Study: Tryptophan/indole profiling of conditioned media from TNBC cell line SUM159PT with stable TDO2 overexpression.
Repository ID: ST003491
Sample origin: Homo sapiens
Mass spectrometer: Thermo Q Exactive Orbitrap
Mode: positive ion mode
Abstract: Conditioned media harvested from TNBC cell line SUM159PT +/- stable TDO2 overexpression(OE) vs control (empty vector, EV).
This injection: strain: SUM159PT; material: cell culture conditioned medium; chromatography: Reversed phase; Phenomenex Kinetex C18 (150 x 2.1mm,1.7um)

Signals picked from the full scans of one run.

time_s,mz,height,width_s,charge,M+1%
104,113.518,5.0e4,9,-,-
104,179.128,4.6e4,2,-,-
104,346.009,4.4e4,5,-,-
104,119.014,4.1e4,7,-,-
104,185.983,3.5e4,9,-,-
104,131.118,3.5e4,8,-,-
104,193.143,4.2e5,1,-,-
104,588.408,3.6e5,1,-,-
104,268.190,2.7e5,2,-,-
104,470.369,2.7e5,1,-,-
104,221.066,2.7e5,1,-,-
104,231.122,2.3e5,1,-,-
104,429.233,2.1e5,1,-,-
104,342.085,2.0e5,1,-,-
104,227.677,1.4e5,1,-,-
104,94.545,1.3e5,7,-,-
104,158.117,1.2e5,2,-,-
104,189.148,1.1e5,2,-,-
104,271.114,9.4e4,2,-,-
104,213.111,8.9e4,2,-,-
104,141.091,8.7e4,5,-,-
104,201.232,4.5e4,1,-,-
104,129.091,3.5e4,1,-,-
104,188.128,4.9e5,1,-,-
104,97.991,4.1e5,9,-,-
104,142.123,4.0e5,1,-,-
104,171.138,2.8e5,2,-,-
104,167.998,2.1e5,10,-,-
104,183.101,2.0e5,2,-,-
104,153.091,1.3e5,3,-,-
104,152.995,1.0e5,11,-,-
104,150.128,1.0e5,4,-,-
104,125.096,9.9e4,5,-,-
104,165.091,8.4e4,4,-,-
104,174.957,8.0e4,13,-,-
104,157.994,7.7e4,10,-,-
104,112.518,7.6e4,7,-,-
104,178.991,7.1e4,12,-,-
104,211.132,6.6e4,8,-,-
104,223.094,5.9e4,8,-,-
104,125.060,5.7e4,5,-,-
104,167.034,5.4e4,2,-,-
104,108.023,4.5e4,11,-,-
104,181.122,4.3e4,10,-,-
104,199.096,4.1e4,6,-,-
104,69.994,3.9e4,8,-,-
104,140.951,3.5e4,6,-,-
104,176.952,3.5e4,8,-,-
105,316.129,5.1e5,1,-,-
105,237.169,1.1e5,1,-,-
105,220.009,9.1e4,1,-,-
105,239.175,7.0e4,2,-,-
105,203.091,7.0e4,2,-,-
105,211.169,6.1e4,2,-,-
105,673.234,6.0e4,1,-,-
105,141.055,5.1e4,6,-,-
105,122.060,4.2e4,5,-,-
105,92.503,3.2e4,8,-,-
105,374.170,1.2e5,1,-,-
105,331.138,1.2e5,1,-,-
105,371.131,1.1e5,1,-,-
105,259.151,1.1e5,2,-,-
105,212.164,7.8e4,2,-,-
105,363.237,4.7e4,2,-,-
105,195.138,4.6e4,9,-,-
105,213.142,5.1e5,2,1,9
105,171.099,3.0e5,3,-,-
105,185.165,1.5e5,2,-,-
105,182.190,1.3e5,1,-,-
105,160.984,1.1e5,11,-,-
105,157.988,1.1e5,10,-,-
105,261.126,1.0e5,1,-,-
105,149.117,9.9e4,3,-,-
105,290.159,8.4e4,2,-,-
105,113.096,6.5e4,5,-,-
105,273.131,5.5e4,1,-,-
105,267.120,5.0e4,5,-,-
105,143.070,4.9e4,4,-,-
105,162.055,4.0e4,2,-,-
105,165.983,3.1e4,7,-,-
105,297.131,3.1e4,2,-,-
106,245.138,4.1e5,1,-,-
106,223.045,3.9e5,1,-,-
106,218.211,2.8e5,1,-,-
106,112.519,2.2e5,2,-,-
106,362.253,2.2e5,2,-,-
106,245.027,2.1e5,1,-,-
106,227.128,1.9e5,1,-,-
106,285.130,1.8e5,2,-,-
106,177.040,1.7e5,1,-,-
106,153.993,1.7e5,10,-,-
106,204.123,1.3e5,1,-,-
106,169.086,1.0e5,6,-,-
106,123.117,1.0e5,2,-,-
106,209.078,9.7e4,2,-,-
106,73.065,7.0e4,4,-,-
106,262.179,6.3e4,2,-,-
106,151.112,5.4e4,10,-,-
106,295.115,5.4e4,1,-,-
106,98.961,5.2e4,14,-,-
106,140.986,5.1e4,9,-,-
106,116.524,3.9e4,8,-,-
106,159.986,3.8e4,7,-,-
106,384.235,3.5e4,2,-,-
106,253.104,3.1e4,2,-,-
106,159.989,3.1e4,7,-,-
106,100.957,2.6e4,5,-,-
106,316.175,2.6e5,1,1,17
106,164.067,1.5e5,8,-,-
106,344.206,1.2e5,2,-,-
106,287.232,1.1e5,1,-,-
106,189.565,1.1e5,2,-,-
106,255.120,1.1e5,2,-,-
106,169.122,1.0e5,6,-,-
106,123.080,8.9e4,6,-,-
106,257.167,8.6e4,3,-,-
106,107.085,8.0e4,3,-,-
106,187.097,7.8e4,6,-,-
106,91.054,7.3e4,2,-,-
106,252.120,6.6e4,2,-,-
106,132.081,5.9e4,2,-,-
106,136.076,5.7e4,7,-,-
106,202.144,5.4e4,1,-,-
106,680.246,4.9e4,1,-,-
106,166.991,3.8e4,6,-,-
106,230.138,3.7e4,2,-,-
106,318.227,3.6e4,3,-,-
106,85.028,3.5e4,4,-,-
106,199.133,3.4e4,4,-,-
106,166.064,3.0e4,4,-,-
106,155.990,2.9e4,7,-,-
106,619.272,2.4e5,1,-,-
106,147.065,1.5e5,2,-,-
106,129.055,1.5e5,2,-,-
106,119.085,1.2e5,2,-,-
106,355.136,1.1e5,2,-,-
106,184.133,1.0e5,2,-,-
106,227.154,9.6e4,1,-,-
106,211.144,9.6e4,2,-,-
106,337.104,8.2e4,2,-,-
106,120.055,7.8e4,1,-,-
106,315.143,7.1e4,3,-,-
106,262.021,6.6e4,2,-,-
106,199.015,6.5e4,7,-,-
106,198.551,6.3e4,2,-,-
106,281.137,6.3e4,3,-,-
106,120.025,6.3e4,4,-,-
106,176.107,6.1e4,1,-,-
106,111.044,4.9e4,3,-,-
106,185.153,4.3e4,4,-,-
106,69.034,3.6e4,1,-,-
106,258.170,3.0e4,2,-,-
106,195.020,2.6e4,6,-,-
106,149.988,2.5e4,2,-,-
107,156.081,1.3e5,2,-,-
107,173.117,7.7e4,2,-,-
107,219.064,7.3e4,2,-,-
107,109.101,1.5e5,2,-,-
107,69.045,8.5e4,24,-,-
107,287.146,8.5e4,2,-,-
107,217.191,7.7e4,1,-,-
107,158.190,6.3e4,2,-,-
107,110.023,5.5e4,7,-,-
107,117.066,5.1e4,11,-,-
107,89.008,4.7e4,7,-,-
107,124.041,4.6e4,3,-,-
107,162.984,4.0e4,8,-,-
107,283.153,2.3e4,6,-,-
108,109.522,4.1e5,10,-,-
108,112.520,2.5e5,5,-,-
108,130.522,9.1e4,10,-,-
108,359.169,8.1e4,2,-,-
108,295.151,6.2e4,2,-,-
108,133.101,4.8e4,4,-,-
108,288.216,4.5e4,2,-,-
108,237.148,4.3e4,4,-,-
108,209.116,3.7e4,6,-,-
108,102.509,3.6e4,8,-,-
108,231.122,3.1e4,2,-,-
108,148.039,2.9e4,2,-,-
108,92.037,2.4e4,6,-,-
108,127.112,1.1e5,5,-,-
108,189.112,8.1e4,1,-,-
108,112.023,4.8e4,4,-,-
108,241.143,2.8e4,8,-,-
108,365.232,3.6e5,2,-,-
108,81.070,1.9e5,2,-,-
108,271.151,9.2e4,2,-,-
108,133.033,7.3e4,9,-,-
108,186.221,6.2e4,1,-,-
108,223.169,5.7e4,2,-,-
108,329.157,4.3e4,2,-,-
108,209.153,4.2e4,8,-,-
108,115.015,4.0e4,4,-,-
108,255.158,3.6e4,6,-,-
108,193.122,3.5e4,8,-,-
108,249.169,3.4e4,1,-,-
108,283.115,3.4e4,5,-,-
108,179.106,3.2e4,7,-,-
108,165.991,2.5e4,8,-,-
